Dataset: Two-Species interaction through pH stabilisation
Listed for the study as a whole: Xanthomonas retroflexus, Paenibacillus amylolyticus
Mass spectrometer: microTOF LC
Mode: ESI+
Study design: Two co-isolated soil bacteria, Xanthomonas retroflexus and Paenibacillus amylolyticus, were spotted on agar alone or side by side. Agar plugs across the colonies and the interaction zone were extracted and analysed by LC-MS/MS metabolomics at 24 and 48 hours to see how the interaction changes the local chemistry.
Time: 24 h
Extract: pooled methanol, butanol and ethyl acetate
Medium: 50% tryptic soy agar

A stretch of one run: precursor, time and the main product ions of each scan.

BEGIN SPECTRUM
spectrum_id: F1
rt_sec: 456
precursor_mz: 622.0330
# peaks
Masse 246.9202 Int. 1
Masse 269.9421 Int. 1
Masse 289.9469 Int. 2
Masse 291.9448 Int. 1
Masse 309.9580 Int. 1
Masse 329.9625 Int. 1
Masse 331.9559 Int. 2
Masse 351.9623 Int. 2
Masse 373.9609 Int. 1
Masse 393.9673 Int. 4
Masse 411.9801 Int. 1
Masse 413.9778 Int. 3
Masse 415.9744 Int. 2
Masse 455.9873 Int. 3
Masse 457.9773 Int. 1
Masse 475.9944 Int. 4
Masse 477.9859 Int. 6
Masse 540.0042 Int. 15
Masse 541.0095 Int. 2
Masse 558.0164 Int. 5
Masse 559.0196 Int. 1
Masse 622.0300 Int. 100
END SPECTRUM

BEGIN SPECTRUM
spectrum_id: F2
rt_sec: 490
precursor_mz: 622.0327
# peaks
Masse 267.9459 Int. 1
Masse 269.9391 Int. 1
Masse 287.9507 Int. 1
Masse 289.9437 Int. 2
Masse 311.9522 Int. 1
Masse 329.9620 Int. 1
Masse 331.9526 Int. 3
Masse 333.9487 Int. 2
Masse 351.9680 Int. 2
Masse 352.9516 Int. 1
Masse 393.9704 Int. 5
Masse 413.9845 Int. 3
Masse 415.9753 Int. 2
Masse 455.9912 Int. 3
Masse 475.9954 Int. 4
Masse 477.9904 Int. 5
Masse 540.0057 Int. 13
Masse 541.0059 Int. 2
Masse 558.0192 Int. 4
Masse 619.4397 Int. 5
Masse 620.4378 Int. 2
Masse 622.0302 Int. 100
END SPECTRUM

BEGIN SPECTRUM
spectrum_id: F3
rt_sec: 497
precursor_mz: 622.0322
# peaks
Masse 247.9370 Int. 1
Masse 269.9387 Int. 2
Masse 274.9327 Int. 2
Masse 289.9459 Int. 2
Masse 290.9327 Int. 2
Masse 329.9581 Int. 2
Masse 331.9550 Int. 2
Masse 333.9498 Int. 2
Masse 349.9625 Int. 2
Masse 351.9612 Int. 3
Masse 373.9563 Int. 1
Masse 393.9689 Int. 4
Masse 413.9751 Int. 3
Masse 415.9747 Int. 2
Masse 455.9874 Int. 4
Masse 475.9932 Int. 4
Masse 477.9872 Int. 7
Masse 540.0060 Int. 15
Masse 541.0054 Int. 3
Masse 558.0167 Int. 4
Masse 622.0292 Int. 100
END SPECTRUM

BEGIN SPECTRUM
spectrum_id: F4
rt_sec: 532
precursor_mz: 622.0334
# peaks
Masse 125.9914 Int. 2
Masse 267.9432 Int. 1
Masse 269.9395 Int. 2
Masse 274.9365 Int. 1
Masse 289.9408 Int. 2
Masse 329.9604 Int. 1
Masse 331.9565 Int. 3
Masse 351.9646 Int. 1
Masse 393.9693 Int. 5
Masse 395.9662 Int. 1
Masse 413.9737 Int. 2
Masse 415.9760 Int. 3
Masse 416.9521 Int. 1
Masse 455.9863 Int. 4
Masse 475.9940 Int. 3
Masse 476.9879 Int. 1
Masse 477.9870 Int. 7
Masse 478.9875 Int. 1
Masse 540.0056 Int. 17
Masse 541.0052 Int. 2
Masse 558.0185 Int. 7
Masse 622.0280 Int. 100
END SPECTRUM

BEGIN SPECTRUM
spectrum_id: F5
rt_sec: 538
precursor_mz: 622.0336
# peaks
Masse 246.9214 Int. 2
Masse 269.9398 Int. 1
Masse 289.9463 Int. 2
Masse 290.9272 Int. 1
Masse 291.9401 Int. 2
Masse 309.9605 Int. 1
Masse 329.9543 Int. 2
Masse 331.9493 Int. 3
Masse 349.9607 Int. 1
Masse 351.9631 Int. 3
Masse 353.9587 Int. 1
Masse 373.9638 Int. 2
Masse 391.9783 Int. 2
Masse 393.9706 Int. 4
Masse 413.9784 Int. 2
Masse 415.9731 Int. 2
Masse 455.9863 Int. 4
Masse 475.9940 Int. 5
Masse 477.9892 Int. 6
Masse 540.0060 Int. 17
Masse 558.0137 Int. 6
Masse 622.0300 Int. 100
END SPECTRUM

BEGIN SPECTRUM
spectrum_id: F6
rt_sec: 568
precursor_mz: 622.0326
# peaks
Masse 245.9390 Int. 1
Masse 267.9429 Int. 1
Masse 269.9413 Int. 1
Masse 274.9340 Int. 2
Masse 287.9515 Int. 1
Masse 289.9514 Int. 2
Masse 329.9590 Int. 1
Masse 331.9556 Int. 3
Masse 351.9630 Int. 2
Masse 353.9550 Int. 1
Masse 393.9688 Int. 4
Masse 413.9760 Int. 3
Masse 415.9736 Int. 3
Masse 455.9862 Int. 3
Masse 457.9786 Int. 1
Masse 475.9913 Int. 4
Masse 477.9886 Int. 5
Masse 540.0043 Int. 14
Masse 541.0039 Int. 2
Masse 558.0148 Int. 5
Masse 559.0130 Int. 1
Masse 622.0284 Int. 100
END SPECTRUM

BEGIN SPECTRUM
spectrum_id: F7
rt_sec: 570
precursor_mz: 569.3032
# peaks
Masse 229.1577 Int. 31
Masse 230.1584 Int. 7
Masse 275.1181 Int. 100
Masse 276.1198 Int. 21
Masse 277.1167 Int. 5
Masse 311.2959 Int. 14
Masse 368.3521 Int. 49
Masse 369.3559 Int. 16
Masse 481.2848 Int. 32
Masse 482.2864 Int. 9
Masse 569.3051 Int. 13
END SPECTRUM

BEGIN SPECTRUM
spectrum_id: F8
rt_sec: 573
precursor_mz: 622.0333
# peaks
Masse 254.9267 Int. 1
Masse 269.9383 Int. 2
Masse 274.9360 Int. 1
Masse 287.9506 Int. 1
Masse 289.9464 Int. 1
Masse 309.9544 Int. 1
Masse 331.9541 Int. 2
Masse 351.9572 Int. 2
Masse 352.9457 Int. 1
Masse 353.9510 Int. 1
Masse 373.9661 Int. 1
Masse 393.9698 Int. 4
Masse 395.9693 Int. 1
Masse 413.9793 Int. 2
Masse 415.9710 Int. 2
Masse 455.9870 Int. 3
Masse 475.9910 Int. 5
Masse 477.9902 Int. 5
Masse 540.0048 Int. 14
Masse 541.0096 Int. 2
Masse 558.0161 Int. 5
Masse 622.0288 Int. 100
END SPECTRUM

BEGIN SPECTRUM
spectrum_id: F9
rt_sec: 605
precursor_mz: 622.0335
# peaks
Masse 247.9350 Int. 1
Masse 269.9375 Int. 1
Masse 274.9320 Int. 1
Masse 287.9427 Int. 2
Masse 289.9456 Int. 3
Masse 290.9295 Int. 1
Masse 311.9505 Int. 2
Masse 331.9527 Int. 3
Masse 351.9605 Int. 2
Masse 353.9585 Int. 1
Masse 373.9648 Int. 1
Masse 393.9696 Int. 4
Masse 413.9732 Int. 3
Masse 415.9697 Int. 3
Masse 455.9846 Int. 3
Masse 475.9901 Int. 5
Masse 477.9872 Int. 6
Masse 540.0035 Int. 17
Masse 558.0164 Int. 4
Masse 619.0959 Int. 18
Masse 620.0944 Int. 12
Masse 622.0292 Int. 100
END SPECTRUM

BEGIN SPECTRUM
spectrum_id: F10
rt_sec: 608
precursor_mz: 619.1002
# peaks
Masse 223.0675 Int. 6
Masse 245.9351 Int. 6
Masse 269.9424 Int. 10
Masse 287.9474 Int. 7
Masse 331.9553 Int. 14
Masse 349.9641 Int. 6
Masse 351.9619 Int. 9
Masse 352.9438 Int. 5
Masse 393.9700 Int. 16
Masse 395.9727 Int. 6
Masse 413.9710 Int. 10
Masse 415.9691 Int. 12
Masse 455.9885 Int. 18
Masse 475.9940 Int. 13
Masse 477.9857 Int. 23
Masse 540.0032 Int. 73
Masse 558.0146 Int. 21
Masse 619.0953 Int. 100
END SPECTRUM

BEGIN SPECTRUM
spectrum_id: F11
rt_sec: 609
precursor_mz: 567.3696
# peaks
Masse 157.1014 Int. 20
Masse 219.1757 Int. 25
Masse 236.1193 Int. 5
Masse 251.1437 Int. 16
Masse 307.2061 Int. 28
Masse 310.3134 Int. 6
Masse 363.2680 Int. 100
Masse 364.2707 Int. 18
Masse 513.3701 Int. 7
Masse 567.3671 Int. 17
END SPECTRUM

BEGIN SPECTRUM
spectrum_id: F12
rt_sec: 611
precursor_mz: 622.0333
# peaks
Masse 267.9433 Int. 1
Masse 287.9488 Int. 1
Masse 289.9456 Int. 2
Masse 291.9396 Int. 1
Masse 311.9478 Int. 1
Masse 329.9618 Int. 1
Masse 331.9564 Int. 2
Masse 333.9523 Int. 1
Masse 351.9651 Int. 1
Masse 373.9609 Int. 1
Masse 393.9677 Int. 4
Masse 413.9740 Int. 3
Masse 415.9718 Int. 2
Masse 455.9875 Int. 3
Masse 457.9800 Int. 1
Masse 475.9943 Int. 4
Masse 477.9869 Int. 6
Masse 540.0031 Int. 13
Masse 541.0073 Int. 2
Masse 558.0141 Int. 4
Masse 620.4070 Int. 2
Masse 622.0289 Int. 100
END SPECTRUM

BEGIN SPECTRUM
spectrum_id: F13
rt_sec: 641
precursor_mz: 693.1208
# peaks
Masse 188.1469 Int. 1
Masse 223.0718 Int. 2
Masse 224.0680 Int. 2
Masse 234.1495 Int. 10
Masse 281.0511 Int. 1
Masse 299.0656 Int. 3
Masse 300.0623 Int. 2
Masse 301.0618 Int. 2
Masse 356.0635 Int. 1
Masse 400.9851 Int. 2
Masse 401.9896 Int. 1
Masse 402.9817 Int. 2
Masse 403.9832 Int. 2
Masse 415.0374 Int. 2
Masse 416.0425 Int. 1
Masse 417.0318 Int. 2
Masse 418.9940 Int. 1
Masse 419.9956 Int. 2
Masse 420.9946 Int. 3
Masse 491.0496 Int. 2
Masse 675.0942 Int. 1
Masse 693.1179 Int. 100
END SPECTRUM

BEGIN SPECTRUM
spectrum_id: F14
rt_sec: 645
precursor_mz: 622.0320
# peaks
Masse 125.9917 Int. 2
Masse 158.1182 Int. 3
Masse 159.1196 Int. 2
Masse 227.9313 Int. 1
Masse 269.9447 Int. 1
Masse 287.9480 Int. 2
Masse 289.9455 Int. 2
Masse 290.9304 Int. 1
Masse 331.9588 Int. 2
Masse 349.9641 Int. 1
Masse 351.9601 Int. 2
Masse 353.9554 Int. 1
Masse 393.9702 Int. 3
Masse 413.9755 Int. 3
Masse 415.9750 Int. 2
Masse 455.9854 Int. 3
Masse 475.9947 Int. 5
Masse 477.9892 Int. 6
Masse 540.0038 Int. 13
Masse 541.0089 Int. 2
Masse 558.0157 Int. 4
Masse 622.0291 Int. 100
END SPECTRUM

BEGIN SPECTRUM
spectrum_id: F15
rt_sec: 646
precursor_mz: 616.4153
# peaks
Masse 102.0561 Int. 1
Masse 112.1137 Int. 22
Masse 158.1196 Int. 100
Masse 159.1230 Int. 11
END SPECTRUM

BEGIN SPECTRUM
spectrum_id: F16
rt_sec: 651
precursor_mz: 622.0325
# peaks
Masse 186.9640 Int. 1
Masse 245.9365 Int. 1
Masse 267.9507 Int. 1
Masse 269.9388 Int. 1
Masse 287.9470 Int. 1
Masse 290.9320 Int. 1
Masse 311.9544 Int. 1
Masse 331.9586 Int. 3
Masse 351.9629 Int. 2
Masse 352.9507 Int. 1
Masse 353.9538 Int. 1
Masse 393.9699 Int. 3
Masse 413.9769 Int. 2
Masse 415.9768 Int. 2
Masse 455.9852 Int. 4
Masse 475.9927 Int. 4
Masse 477.9867 Int. 5
Masse 478.9826 Int. 1
Masse 540.0047 Int. 13
Masse 541.0043 Int. 2
Masse 558.0169 Int. 5
Masse 622.0285 Int. 100
END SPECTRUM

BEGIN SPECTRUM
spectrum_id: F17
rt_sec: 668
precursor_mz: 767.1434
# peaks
Masse 149.0471 Int. 4
Masse 223.0674 Int. 5
Masse 225.0502 Int. 5
Masse 239.0935 Int. 3
Masse 281.0540 Int. 4
Masse 299.0619 Int. 5
Masse 300.0638 Int. 4
Masse 301.0612 Int. 5
Masse 355.0706 Int. 4
Masse 356.0716 Int. 4
Masse 357.0694 Int. 5
Masse 400.9859 Int. 5
Masse 401.9855 Int. 5
Masse 402.9835 Int. 7
Masse 418.9968 Int. 7
Masse 419.9959 Int. 5
Masse 420.9933 Int. 8
Masse 476.0009 Int. 3
Masse 477.0016 Int. 4
Masse 490.0539 Int. 3
Masse 491.0549 Int. 4
Masse 767.1368 Int. 100
END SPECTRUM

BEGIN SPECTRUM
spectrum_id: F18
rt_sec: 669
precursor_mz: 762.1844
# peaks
Masse 149.0471 Int. 26
Masse 167.0576 Int. 22
Masse 223.0665 Int. 46
Masse 225.0459 Int. 34
Masse 239.0978 Int. 21
Masse 281.0529 Int. 34
Masse 285.0107 Int. 27
Masse 299.0625 Int. 75
Masse 300.0639 Int. 21
Masse 355.0696 Int. 64
Masse 356.0714 Int. 30
Masse 359.0284 Int. 33
Masse 400.9847 Int. 85
Masse 401.9845 Int. 34
Masse 402.9833 Int. 18
Masse 415.0373 Int. 40
Masse 418.9954 Int. 100
Masse 419.9951 Int. 35
Masse 475.0011 Int. 50
Masse 476.0018 Int. 20
Masse 489.0542 Int. 51
Masse 490.0545 Int. 20
END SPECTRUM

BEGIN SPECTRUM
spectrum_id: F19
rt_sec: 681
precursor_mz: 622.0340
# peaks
Masse 313.1802 Int. 8
Masse 335.2214 Int. 6
Masse 393.9685 Int. 6
Masse 475.9878 Int. 8
Masse 477.9914 Int. 7
Masse 537.3066 Int. 8
Masse 540.0061 Int. 18
Masse 553.3835 Int. 6
Masse 558.0144 Int. 5
Masse 622.0281 Int. 100
END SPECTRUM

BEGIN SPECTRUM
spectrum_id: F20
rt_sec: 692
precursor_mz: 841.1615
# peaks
Masse 149.0474 Int. 5
Masse 223.0668 Int. 6
Masse 225.0456 Int. 7
Masse 281.0556 Int. 6
Masse 285.0097 Int. 6
Masse 299.0652 Int. 13
Masse 300.0652 Int. 6
Masse 355.0696 Int. 13
Masse 356.0713 Int. 12
Masse 357.0675 Int. 9
Masse 400.9840 Int. 10
Masse 417.0309 Int. 5
Masse 418.9946 Int. 7
Masse 419.9908 Int. 9
Masse 420.9947 Int. 9
Masse 475.0010 Int. 9
Masse 476.0026 Int. 10
Masse 476.9982 Int. 11
Masse 478.0007 Int. 5
Masse 490.0496 Int. 5
Masse 491.0486 Int. 5
Masse 841.1532 Int. 100
END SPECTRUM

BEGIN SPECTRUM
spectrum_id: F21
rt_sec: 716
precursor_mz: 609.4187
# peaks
Masse 369.2075 Int. 3
Masse 370.2095 Int. 2
Masse 441.2208 Int. 2
Masse 479.2657 Int. 3
Masse 609.4152 Int. 100
END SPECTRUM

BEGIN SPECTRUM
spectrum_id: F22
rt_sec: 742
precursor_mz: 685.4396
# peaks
Masse 685.4382 Int. 100
END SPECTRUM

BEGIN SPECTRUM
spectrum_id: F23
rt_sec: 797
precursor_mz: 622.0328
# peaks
Masse 227.9277 Int. 1
Masse 267.9409 Int. 2
Masse 269.9410 Int. 1
Masse 274.9353 Int. 1
Masse 287.9492 Int. 1
Masse 289.9453 Int. 2
Masse 290.9277 Int. 2
Masse 291.9456 Int. 2
Masse 292.9296 Int. 1
Masse 329.9565 Int. 2
Masse 331.9574 Int. 5
Masse 351.9615 Int. 3
Masse 393.9697 Int. 5
Masse 413.9739 Int. 2
Masse 415.9709 Int. 2
Masse 455.9881 Int. 3
Masse 475.9927 Int. 4
Masse 477.9917 Int. 6
Masse 540.0038 Int. 18
Masse 541.0094 Int. 1
Masse 558.0148 Int. 6
Masse 622.0277 Int. 100
END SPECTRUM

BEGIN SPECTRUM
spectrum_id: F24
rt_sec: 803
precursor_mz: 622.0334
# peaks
Masse 125.9921 Int. 1
Masse 245.9362 Int. 1
Masse 269.9416 Int. 1
Masse 274.9359 Int. 1
Masse 287.9470 Int. 2
Masse 289.9448 Int. 2
Masse 290.9315 Int. 2
Masse 291.9429 Int. 1
Masse 311.9482 Int. 2
Masse 331.9551 Int. 2
Masse 349.9653 Int. 1
Masse 351.9586 Int. 2
Masse 393.9711 Int. 4
Masse 413.9738 Int. 3
Masse 415.9745 Int. 2
Masse 455.9848 Int. 4
Masse 475.9908 Int. 4
Masse 477.9875 Int. 6
Masse 540.0031 Int. 14
Masse 541.0069 Int. 1
Masse 558.0156 Int. 6
Masse 622.0292 Int. 100
END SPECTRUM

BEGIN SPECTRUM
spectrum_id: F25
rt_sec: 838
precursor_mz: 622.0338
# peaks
Masse 245.9401 Int. 1
Masse 254.9261 Int. 1
Masse 269.9416 Int. 1
Masse 287.9528 Int. 1
Masse 289.9494 Int. 1
Masse 290.9339 Int. 1
Masse 329.9628 Int. 2
Masse 331.9560 Int. 2
Masse 333.9517 Int. 1
Masse 351.9638 Int. 2
Masse 352.9447 Int. 1
Masse 371.9733 Int. 1
Masse 393.9728 Int. 4
Masse 413.9821 Int. 2
Masse 415.9752 Int. 2
Masse 455.9875 Int. 3
Masse 475.9933 Int. 4
Masse 477.9905 Int. 6
Masse 540.0069 Int. 17
Masse 541.0110 Int. 2
Masse 558.0188 Int. 6
Masse 622.0325 Int. 100
END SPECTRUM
